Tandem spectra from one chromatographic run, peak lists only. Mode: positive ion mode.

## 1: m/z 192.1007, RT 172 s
192.1014 [100];
150.0921 [34];
134.0585 [14];
108.0792 [14];
149.0835 [12];
174.0931 [11];
107.0745 [8];
190.1196 [4];
135.0638 [4];
151.0941 [4];
121.0931 [4];
148.0768 [3];
106.0675 [3]

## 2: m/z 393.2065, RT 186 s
393.2094 [100];
267.9895 [8];
165.0245 [8];
183.0432 [8];
167.0362 [7];
116.0560 [7];
205.1308 [5]

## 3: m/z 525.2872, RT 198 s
525.2890 [100];
437.9587 [6];
432.3331 [6];
469.0068 [5];
475.4724 [5];
163.1137 [5];
113.0623 [4];
301.1393 [4];
523.3090 [4]

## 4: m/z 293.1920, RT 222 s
211.1270 [100];
279.6887 [70];
230.1072 [54];
293.1909 [45];
212.0960 [37];
194.0832 [33];
248.1195 [32];
202.1263 [25];
156.1396 [22];
231.1071 [18];
280.1860 [17];
220.1315 [16];
207.1241 [15];
257.1180 [14];
138.1290 [14];
239.1068 [12];
291.1154 [11];
175.0611 [9];
178.0330 [9];
188.1124 [8];
229.9611 [8];
239.7688 [8];
113.1097 [8];
231.0723 [8];
193.0801 [8];
213.1001 [8];
277.1955 [8];
157.1456 [7]

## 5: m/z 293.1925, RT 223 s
211.1279 [100];
212.0953 [64];
230.1076 [60];
293.1931 [51];
220.1354 [37];
248.1169 [29];
280.1880 [26];
194.0835 [20];
202.1230 [18];
156.1380 [16];
280.6895 [12];
257.1162 [11];
212.1304 [8];
266.1881 [8];
189.0808 [8];
239.1088 [8];
288.6997 [7];
171.0735 [7];
290.2098 [7];
213.0973 [6];
194.1196 [6];
232.1124 [6];
281.9316 [5];
175.0626 [5];
262.1482 [5];
254.1502 [5];
179.0826 [5];
190.2020 [5]

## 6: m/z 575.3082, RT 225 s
301.1523 [100];
561.3116 [13];
287.1374 [10];
569.3201 [9];
302.1494 [9];
412.1498 [8];
307.1424 [8];
295.1543 [8];
365.1378 [8];
573.1838 [7];
575.3087 [6];
436.2735 [6];
291.1161 [6];
573.2913 [6]

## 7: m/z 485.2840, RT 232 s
301.1519 [100];
470.2880 [36];
412.2830 [35];
413.2914 [35];
337.2486 [28];
466.3162 [22];
467.3127 [22];
413.2674 [21];
135.1220 [21];
468.3281 [19];
302.1552 [18];
211.0983 [17];
435.1536 [15];
270.1455 [14];
131.0770 [13];
483.2456 [13];
430.2922 [12];
448.3077 [12];
431.2887 [11];
338.2661 [10];
307.1536 [10];
449.3095 [10];
211.1440 [9];
229.1644 [9];
209.1288 [9]

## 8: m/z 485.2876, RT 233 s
301.1532 [100];
466.3133 [40];
430.2979 [27];
412.2822 [24];
295.2453 [22];
483.1862 [19];
467.3152 [19];
319.2509 [18];
337.2508 [17];
431.3167 [17];
470.2837 [16];
413.2692 [16];
415.6984 [15];
109.0993 [14];
265.2093 [14];
302.1554 [14];
338.2538 [14];
449.3154 [14];
198.1076 [14];
175.1150 [14];
208.1266 [13];
303.1064 [13];
483.2436 [12];
249.1479 [11];
448.2992 [11];
277.1414 [10];
474.2504 [10];
482.2311 [10]

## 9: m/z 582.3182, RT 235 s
301.1531 [100];
302.1539 [56];
582.3207 [11];
150.0898 [8];
568.3229 [6];
493.7787 [6];
168.1029 [6];
334.1777 [6];
575.3036 [5];
244.0152 [5];
436.2278 [5];
303.1547 [5];
295.1517 [4];
494.2631 [4];
494.2955 [4];
451.2532 [4];
140.1099 [4];
423.7417 [4];
488.3063 [4];
181.0065 [3];
580.1885 [3];
194.8794 [3];
580.2508 [3];
580.3223 [3];
186.1133 [3];
335.1795 [3];
325.2134 [3];
307.1436 [3]

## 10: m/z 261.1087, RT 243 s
261.1110 [100];
143.0352 [32];
199.0926 [28];
97.0283 [17];
171.0657 [15];
155.0844 [12];
169.1065 [9];
155.0621 [8];
107.0886 [7];
190.0401 [7];
237.1951 [6];
200.0974 [5];
253.1345 [5]

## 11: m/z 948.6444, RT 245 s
488.2960 [100];
412.2826 [43];
430.2935 [31];
466.3171 [21];
489.3031 [21];
931.6201 [19];
413.2857 [17];
504.2629 [13];
431.2935 [13];
448.3041 [10];
337.2524 [9];
933.6200 [9];
932.6279 [7];
948.6489 [7];
449.3087 [6];
467.3281 [6];
414.2845 [5];
319.2472 [5];
228.1846 [4];
297.2719 [4];
428.9609 [4];
445.1927 [4];
338.2500 [4];
320.2586 [4];
505.2769 [4];
370.2454 [4];
158.0865 [4];
468.3297 [3]

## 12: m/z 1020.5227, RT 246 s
1020.5278 [100];
1002.5070 [17];
1005.5231 [14];
974.4994 [13];
181.1316 [13];
488.2945 [12];
1003.5386 [11];
209.1282 [11];
478.1374 [10];
480.1229 [9];
942.4421 [9];
412.2886 [7];
874.3959 [6];
1005.4839 [6];
153.1414 [6];
434.1862 [6];
1004.5143 [6];
504.2655 [6];
438.2562 [5];
410.2628 [5];
198.0655 [4]

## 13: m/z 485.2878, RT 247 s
485.2898 [100];
412.2796 [83];
466.3141 [81];
430.2933 [65];
337.2491 [59];
448.3022 [54];
413.2863 [48];
467.3152 [33];
470.2900 [32];
338.2513 [25];
449.3111 [25];
158.0794 [24];
209.1346 [21];
431.2993 [20];
413.2609 [20];
319.2384 [20];
469.3341 [20];
199.1515 [18];
215.1427 [17];
133.1008 [16];
227.1387 [16];
468.3199 [15];
476.7906 [15];
213.1599 [15];
227.1767 [15];
261.1103 [14];
191.1218 [14];
239.1820 [13]

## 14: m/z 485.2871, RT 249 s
466.3156 [100];
412.2833 [96];
337.2499 [86];
430.2943 [84];
448.3070 [84];
413.2824 [82];
485.2891 [65];
470.2866 [40];
467.3201 [38];
319.2384 [36];
227.1828 [33];
190.1240 [32];
431.2954 [32];
414.2903 [29];
227.1403 [28];
307.1566 [25];
338.2549 [23];
480.2549 [22];
238.1636 [21];
191.1274 [21];
483.2468 [19];
209.1281 [18];
161.0376 [18];
213.1678 [18];
295.2286 [17];
261.1087 [17];
468.3259 [17];
304.1837 [16]

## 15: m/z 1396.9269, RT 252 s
466.3157 [100];
931.6234 [94];
430.2954 [79];
932.6289 [49];
448.3029 [48];
412.2830 [41];
467.3186 [41];
431.2960 [23];
413.2841 [21];
933.6255 [15];
1396.9271 [12];
449.3097 [11];
934.6346 [9];
414.2819 [6];
450.3142 [6];
469.3081 [6];
468.3124 [6];
447.8853 [5];
432.3079 [4]

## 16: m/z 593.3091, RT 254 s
582.3212 [100];
582.8203 [86];
150.0915 [48];
586.3041 [30];
583.3290 [29];
140.1064 [26];
168.1023 [24];
568.3220 [19];
334.1754 [18];
586.7995 [17];
335.1787 [15];
352.1876 [11];
583.8315 [11];
587.2979 [10];
251.1308 [10];
186.1097 [10];
575.3140 [10];
494.2871 [9];
471.2661 [9];
591.3182 [9];
493.7815 [9];
568.8270 [8];
584.3182 [8];
141.1138 [8];
525.7768 [8];
224.1027 [8];
308.1505 [8];
309.1828 [7]

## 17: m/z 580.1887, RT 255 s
168.1011 [100];
150.0925 [78];
575.3123 [76];
140.1070 [71];
580.1885 [54];
334.1738 [47];
568.3230 [46];
493.7794 [45];
436.2395 [40];
186.1105 [35];
530.2350 [33];
224.1031 [31];
568.8234 [29];
141.1085 [29];
352.1867 [29];
473.6709 [28];
251.1360 [28];
530.7275 [27];
575.8118 [27];
338.1799 [26];
197.1246 [25];
169.1045 [24];
465.2678 [23];
494.2877 [22];
523.2246 [22];
419.2616 [21];
522.2056 [21];
403.2574 [20]

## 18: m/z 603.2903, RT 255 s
593.3095 [100];
593.8079 [47];
603.2912 [34];
140.1048 [32];
150.0911 [28];
511.2387 [19];
308.1469 [16];
510.7318 [15];
436.2408 [15];
168.1010 [12];
594.3061 [12];
289.1127 [11];
342.1691 [11];
500.7589 [10];
511.7492 [10];
355.6597 [10];
582.3311 [9];
594.1729 [9];
208.0986 [8];
351.1783 [8];
435.2185 [8];
579.3214 [8];
418.1908 [8];
434.9419 [7];
547.7628 [7];
601.3261 [7];
253.1141 [7];
537.7594 [7]

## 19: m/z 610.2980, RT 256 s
610.2977 [100];
517.7392 [45];
518.2490 [36];
150.0903 [27];
350.1589 [18];
606.8036 [16];
349.6615 [16];
608.2883 [15];
363.6611 [14];
607.7851 [14];
299.1411 [14];
140.1091 [13];
364.1521 [13];
606.2885 [13];
518.7529 [12];
307.1446 [11];
608.2546 [11];
594.3867 [11];
372.6646 [10];
405.6886 [10];
509.2253 [10];
389.1467 [10];
308.1366 [9];
558.2624 [9];
608.3323 [9];
208.0892 [9];
349.1425 [8];
453.6925 [8]

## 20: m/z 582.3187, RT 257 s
140.1068 [100];
575.3120 [90];
582.3201 [85];
168.1015 [77];
150.0907 [64];
334.1780 [55];
575.8129 [48];
436.2423 [25];
447.2611 [22];
352.1877 [22];
494.2827 [19];
576.3150 [19];
335.1765 [17];
186.1119 [17];
493.7825 [17];
251.1379 [15];
486.7780 [15];
224.1036 [14];
451.2583 [14];
465.2719 [14];
308.1565 [13];
309.1858 [12];
197.1264 [12];
223.1444 [12];
419.2629 [12];
151.0956 [12];
169.1022 [12];
289.1205 [10]

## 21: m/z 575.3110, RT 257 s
575.3113 [100];
150.0916 [41];
140.1066 [34];
168.0999 [32];
334.1795 [27];
436.2434 [17];
486.7753 [16];
478.7580 [16];
251.1344 [15];
561.3138 [13];
151.0889 [12];
519.7919 [12];
352.1829 [12];
525.2362 [11];
526.2463 [11];
437.7628 [10];
224.1022 [10];
242.0092 [10];
421.2279 [10];
478.2552 [10];
174.1093 [9];
464.2632 [9];
567.2901 [9];
487.2790 [9];
526.7412 [9];
300.6763 [9];
473.2819 [9];
472.8044 [8]

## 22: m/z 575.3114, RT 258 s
150.0906 [100];
575.3113 [88];
140.1074 [60];
168.1015 [42];
334.1755 [22];
141.1125 [20];
436.2395 [19];
113.0681 [16];
186.1135 [15];
451.2615 [15];
486.7722 [14];
224.0990 [13];
190.1200 [13];
420.2760 [13];
251.1384 [13];
573.2776 [13];
335.1846 [12];
295.1719 [12];
408.2580 [12];
151.0919 [10];
296.1585 [10];
266.1519 [10];
478.2548 [10];
487.2755 [10];
325.1757 [10];
478.7476 [10];
483.2794 [9];
306.1830 [9]

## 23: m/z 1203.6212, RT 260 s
1203.6227 [100];
1018.5124 [9];
1019.5256 [9];
610.3005 [4];
517.7513 [4];
610.8000 [4];
632.3536 [4];
1164.6335 [3];
334.1768 [3];
518.7582 [3];
520.2885 [3];
814.2633 [3];
697.7582 [3];
519.2786 [3];
693.4360 [3];
1164.5698 [3];
223.1653 [3];
336.1623 [3];
1020.5363 [3];
518.2457 [3];
1165.6208 [2];
223.1370 [2];
335.1804 [2];
401.1856 [2];
618.2971 [2]

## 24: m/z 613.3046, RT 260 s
610.3021 [100];
610.7997 [61];
613.3046 [38];
517.7471 [33];
611.3013 [31];
518.2490 [21];
150.0930 [20];
518.7503 [18];
611.8030 [14];
140.1059 [11];
520.7531 [8];
349.6621 [8];
508.7430 [7];
208.0963 [7];
405.6845 [7];
350.1627 [6];
372.6629 [6];
452.2050 [6];
363.6578 [5];
334.1784 [5];
269.1480 [5];
399.6739 [5];
461.7080 [5];
509.2404 [5];
452.7115 [5];
519.2549 [5];
373.1740 [5];
603.0978 [5]

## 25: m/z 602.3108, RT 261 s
593.3114 [100];
593.8131 [73];
594.3129 [31];
140.1056 [22];
582.3208 [21];
582.8242 [19];
150.0915 [18];
168.1033 [15];
583.3283 [12];
334.1732 [12];
436.2465 [10];
594.8216 [10];
602.3119 [9];
208.0921 [7];
558.2860 [6];
151.0915 [6];
224.0984 [5];
459.2344 [5];
493.7699 [5];
580.3511 [4];
223.1454 [4];
584.7974 [4];
581.3020 [4];
447.2638 [4];
572.3488 [4];
197.1332 [4];
574.3165 [4];
600.3019 [4]

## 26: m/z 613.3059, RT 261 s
610.2977 [100];
517.7473 [66];
610.7992 [62];
613.3077 [46];
611.3048 [32];
518.7482 [21];
150.0897 [16];
518.2484 [15];
208.0930 [14];
350.1625 [10];
519.2456 [9];
334.1747 [8];
349.6623 [8];
289.1198 [8];
308.1430 [8];
370.1780 [7];
508.7408 [7];
151.0915 [7];
363.6615 [7];
299.1440 [6];
305.1479 [6];
593.8156 [6];
291.1397 [5];
570.2252 [5];
603.2885 [5];
461.2070 [5];
521.2521 [5];
335.1872 [5]

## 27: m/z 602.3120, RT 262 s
593.3131 [100];
593.8126 [62];
594.3171 [26];
150.0910 [22];
168.1016 [21];
582.3184 [19];
582.8242 [18];
140.1069 [17];
594.8109 [10];
602.3078 [7];
584.7977 [7];
436.2424 [7];
437.2463 [6];
208.0935 [5];
334.1727 [5];
583.3228 [5];
224.1018 [4];
352.1924 [4];
500.7650 [4];
251.1379 [3];
458.2247 [3];
470.2567 [3];
558.8007 [3];
547.7956 [3];
600.3668 [3];
573.3008 [3];
151.0947 [3];
331.1763 [3]

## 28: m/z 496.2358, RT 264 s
244.0153 [100];
242.0156 [64];
184.1312 [44];
156.1371 [43];
496.2336 [28];
481.2413 [28];
482.2440 [25];
405.1735 [20];
196.1044 [20];
186.1474 [18];
243.0216 [17];
481.7440 [15];
136.1110 [15];
152.1446 [14];
404.1792 [13];
181.1323 [13];
105.0678 [13];
179.1165 [13];
267.1586 [12];
185.1384 [12];
129.1004 [12];
141.1465 [12];
361.1361 [12];
311.2028 [12];
446.6914 [12];
153.1366 [11];
230.1470 [11];
404.6741 [11]

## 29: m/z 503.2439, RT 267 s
244.0155 [100];
242.0176 [90];
156.1374 [38];
184.1345 [35];
489.2486 [33];
181.1349 [33];
503.2460 [33];
488.2466 [31];
488.7562 [28];
129.1011 [25];
186.1490 [24];
245.0196 [21];
153.1371 [19];
489.7496 [18];
124.1096 [16];
143.1198 [16];
179.1214 [15];
432.7013 [15];
483.1357 [15];
367.7434 [14];
261.1072 [14];
136.1145 [14];
246.0246 [14];
243.0226 [14];
410.6814 [13];
157.1378 [13];
209.1272 [13];
496.7336 [13]

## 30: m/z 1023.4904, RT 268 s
209.1287 [100];
480.1317 [96];
478.1311 [79];
181.1336 [72];
1021.4942 [66];
1023.4975 [60];
481.1355 [40];
242.0171 [37];
244.0153 [36];
210.1324 [26];
1004.4873 [25];
1005.4838 [23];
479.1376 [23];
1003.4852 [21];
395.2652 [18];
153.1374 [18];
456.1474 [15];
1006.4844 [14];
284.1935 [14];
403.1038 [13];
212.1418 [10];
245.0159 [10];
401.1071 [9];
267.1686 [9];
482.1344 [9];
821.3543 [9];
420.2631 [9];
182.1346 [9]

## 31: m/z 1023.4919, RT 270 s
209.1279 [100];
1023.4983 [97];
480.1319 [93];
478.1337 [82];
1021.4985 [78];
181.1332 [56];
244.0145 [55];
242.0183 [45];
1005.4852 [42];
481.1357 [34];
1003.4899 [32];
479.1378 [28];
1006.4822 [23];
153.1393 [21];
212.1380 [21];
1004.4882 [15];
395.2658 [15];
594.2305 [11];
230.1490 [11];
355.0836 [10];
284.1971 [10];
210.1310 [9];
403.1031 [9];
820.3651 [8];
872.3935 [8];
182.1338 [8];
401.1026 [8];
353.0855 [8]

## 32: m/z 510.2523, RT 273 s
242.0175 [100];
496.2602 [70];
244.0156 [61];
200.1643 [60];
510.2544 [58];
495.7542 [54];
156.1369 [48];
495.2539 [47];
184.1320 [46];
502.2436 [43];
496.7584 [40];
502.7467 [34];
497.2585 [27];
136.1136 [24];
245.0210 [24];
209.1288 [23];
143.1175 [23];
243.0183 [22];
154.1566 [19];
503.2463 [17];
153.1383 [17];
163.0987 [17];
181.1347 [17];
503.7450 [16];
411.6904 [14];
403.1082 [14];
375.2469 [14];
212.1361 [13]

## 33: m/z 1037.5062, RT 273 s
1037.5125 [100];
1035.5105 [84];
209.1282 [54];
480.1342 [42];
1017.5004 [35];
478.1344 [33];
1019.4958 [31];
1018.5011 [27];
181.1349 [26];
242.0185 [20];
143.1181 [19];
409.2802 [18];
244.0152 [17];
1020.4963 [16];
153.1365 [15];
481.1333 [12];
244.1675 [12];
226.1561 [11];
210.1307 [9];
401.1138 [9];
617.4034 [9];
479.1366 [8];
1021.5023 [8];
886.4203 [7];
836.3672 [7];
589.4091 [7];
368.0734 [7];
611.2543 [7]

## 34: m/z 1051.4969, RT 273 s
1051.4980 [100];
1049.4983 [90];
1031.5012 [35];
1034.5024 [31];
423.2733 [23];
1032.4833 [20];
1033.4906 [18];
480.1382 [17];
1035.4987 [15];
181.1371 [13];
242.0155 [13];
209.1316 [12];
424.2780 [10];
866.4106 [10];
492.2887 [10];
267.1661 [9];
231.1474 [9];
182.1267 [9];
440.3001 [7];
442.2872 [7];
406.2467 [7];
1049.6923 [7];
478.1227 [7];
1048.4381 [6];
481.1274 [6];
824.3373 [6]

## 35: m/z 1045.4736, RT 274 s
1043.4677 [100];
1031.4868 [90];
1045.4727 [72];
423.2693 [68];
1032.4902 [67];
209.1237 [52];
478.1354 [40];
480.3160 [35];
1033.4935 [33];
1036.5295 [33];
242.0133 [31];
1035.5344 [31];
1004.4937 [30];
611.2295 [30];
763.4741 [29];
1034.5070 [26];
181.1331 [26];
921.3742 [26];
1033.5785 [25];
481.1384 [24];
244.0107 [23]

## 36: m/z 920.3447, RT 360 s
920.3501 [100];
677.9847 [50];
789.9964 [41];
571.2489 [22]

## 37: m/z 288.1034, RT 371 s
155.1036 [100];
223.0347 [55];
96.0825 [52];
157.1064 [40];
251.1990 [35]

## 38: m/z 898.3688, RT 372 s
898.3680 [100];
427.1767 [68];
541.2615 [55];
172.1127 [29];
870.3779 [22];
771.3068 [21];
444.2146 [21];
428.1849 [18];
542.2637 [14];
231.0583 [13];
839.4601 [13];
871.3768 [12];
688.2223 [12];
872.3904 [11];
454.2011 [10];
456.1765 [10];
429.1761 [10];
693.7242 [10];
773.3244 [10];
200.1057 [9];
527.1417 [9];
672.3093 [9];
360.1066 [9];
307.1633 [9];
569.1608 [9];
285.0971 [8];
645.3416 [8];
173.1210 [8]

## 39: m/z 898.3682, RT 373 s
898.3726 [100];
427.1799 [78];
541.2599 [50];
870.3706 [36];
172.1120 [34];
871.3824 [29];
428.1796 [27];
444.1980 [17];
774.3503 [15];
231.0576 [15];
543.2660 [15];
445.2004 [13];
569.2499 [12];
359.1154 [12];
387.1046 [11];
427.2329 [11];
644.3176 [10];
688.2445 [10];
232.0646 [10];
455.1761 [10];
570.2818 [9];
671.2922 [9];
542.2614 [8];
775.3284 [8];
643.3010 [8];
689.2372 [7];
527.1605 [7];
771.3115 [7]

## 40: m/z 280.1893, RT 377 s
280.1907 [100];
224.1275 [90];
225.1323 [14];
150.0921 [13];
195.0858 [10];
194.0736 [7];
141.1370 [5];
181.0842 [5];
237.1243 [5];
171.9712 [5];
145.1038 [4];
165.0935 [4];
152.1117 [4];
251.1610 [4];
196.0903 [4];
154.0593 [3];
224.1807 [3];
210.1042 [3];
109.0983 [3];
263.1440 [3]

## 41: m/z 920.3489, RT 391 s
920.3571 [100];
893.3450 [20];
789.9890 [18];
892.3542 [12];
677.9798 [12];
454.6693 [9];
279.0667 [9];
838.3946 [8];
458.1883 [8];
496.1514 [7];
899.3462 [7];
791.0012 [6];
894.3557 [6]

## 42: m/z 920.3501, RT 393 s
920.3528 [100];
892.3622 [15];
893.3450 [12];
789.9846 [11];
469.1668 [10];
894.3257 [10];
677.9718 [9];
790.9606 [9];
720.0833 [8];
579.7864 [8];
458.1709 [7];
791.0145 [7];
636.7318 [6]

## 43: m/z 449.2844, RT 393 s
449.2839 [100];
421.6950 [35];
435.6875 [13];
436.6960 [12];
422.7087 [11];
436.1937 [11];
401.1813 [10];
437.1924 [9];
360.1007 [9];
155.0051 [8];
360.6637 [8];
289.1008 [7];
419.6821 [7];
188.1367 [7];
428.7965 [7];
292.0365 [7];
231.0698 [7];
373.1639 [7];
383.1524 [7];
422.1977 [6];
274.0278 [6];
172.1151 [6];
190.1219 [5];
184.0434 [5]

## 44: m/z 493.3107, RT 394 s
493.3134 [100];
383.1606 [7];
479.1641 [6];
419.1731 [6];
420.1822 [5];
401.1723 [5];
279.0538 [5];
142.0576 [5];
239.1284 [5];
159.1202 [4];
129.0684 [4];
200.1040 [4];
487.7501 [4];
491.2791 [4];
161.1311 [4];
229.1201 [4];
423.1568 [4];
478.6697 [4];
439.1893 [4];
442.2018 [3];
406.1751 [3];
381.1851 [3];
473.1808 [3];
295.0564 [3];
344.0847 [3];
155.0638 [3]

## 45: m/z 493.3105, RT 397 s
493.3137 [100];
479.1662 [9];
478.1738 [9];
442.2002 [7];
170.0933 [6];
233.1564 [6];
401.1600 [6];
437.1942 [6];
365.1496 [6];
471.2018 [6];
346.7063 [5];
383.1531 [5];
429.3180 [5];
476.6554 [4];
411.1609 [4];
465.1210 [4];
478.6655 [4];
419.1691 [4]

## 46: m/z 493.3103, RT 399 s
493.3139 [100];
442.1982 [12];
479.1703 [11];
365.1537 [9];
490.9439 [7];
401.1665 [7];
478.6672 [6];
155.0448 [6];
263.0692 [6];
161.1057 [6];
476.1493 [6];
190.0127 [6];
420.2101 [5];
200.0990 [5];
477.1477 [5];
423.2266 [5];
251.0746 [4];
419.1865 [4];
478.1868 [4];
155.0634 [4];
479.6620 [4]

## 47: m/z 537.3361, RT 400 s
537.3409 [100];
63.9042 [5];
105.0699 [5];
186.0856 [5];
281.1408 [4];
199.1226 [4];
223.0884 [4];
243.1256 [4];
253.1029 [4];
465.2355 [3];
534.3044 [3]

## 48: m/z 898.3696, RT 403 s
898.3726 [100];
427.1792 [68];
172.1116 [67];
541.2559 [46];
870.3749 [24];
444.2069 [21];
428.1813 [20];
542.2594 [15];
871.3786 [11];
773.3210 [11];
643.3022 [9];
873.3772 [9];
543.2675 [9];
872.3859 [9];
569.2550 [8];
285.0993 [8];
455.1728 [8];
302.1391 [7];
688.2343 [7];
231.0579 [7];
330.1381 [6];
173.1141 [6];
360.1068 [6];
771.3045 [6];
570.2569 [6];
735.3185 [6];
472.1945 [5];
388.1050 [5]

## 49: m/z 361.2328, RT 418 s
361.2348 [100];
152.0580 [9];
249.1084 [7];
152.0263 [5];
175.0811 [5];
170.0597 [5];
223.0647 [5];
325.0328 [5];
359.2200 [4]

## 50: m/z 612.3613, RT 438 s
258.1461 [100];
355.2179 [20];
317.2062 [15];
356.2222 [14];
259.1476 [11];
481.0872 [8];
583.3158 [8];
598.9960 [7];
216.1081 [7];
134.0963 [6];
175.0756 [6];
121.1049 [6];
609.3754 [5];
183.1117 [5];
260.1585 [5];
215.0903 [5]

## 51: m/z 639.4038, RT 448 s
639.4058 [100];
553.2978 [8];
243.1154 [6];
343.2190 [6];
593.2248 [5];
336.1921 [5];
420.7548 [4];
275.1242 [4];
554.2968 [4];
563.2557 [4];
636.3571 [4];
177.0392 [4];
179.1093 [4];
334.9607 [4];
376.2041 [4];
608.2806 [4];
335.1239 [4];
336.1286 [4];
637.3905 [3];
619.8277 [3];
636.9243 [3];
212.1628 [3];
341.1503 [3];
491.1492 [3];
632.3181 [3];
633.3282 [3];
392.2698 [3]

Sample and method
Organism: Cyanobacteria
Acquired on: maXis
Study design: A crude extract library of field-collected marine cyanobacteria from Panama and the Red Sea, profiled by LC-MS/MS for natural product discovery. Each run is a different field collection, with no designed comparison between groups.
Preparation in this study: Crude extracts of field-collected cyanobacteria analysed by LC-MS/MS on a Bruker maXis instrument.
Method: maXis LC-MS/MS
Material: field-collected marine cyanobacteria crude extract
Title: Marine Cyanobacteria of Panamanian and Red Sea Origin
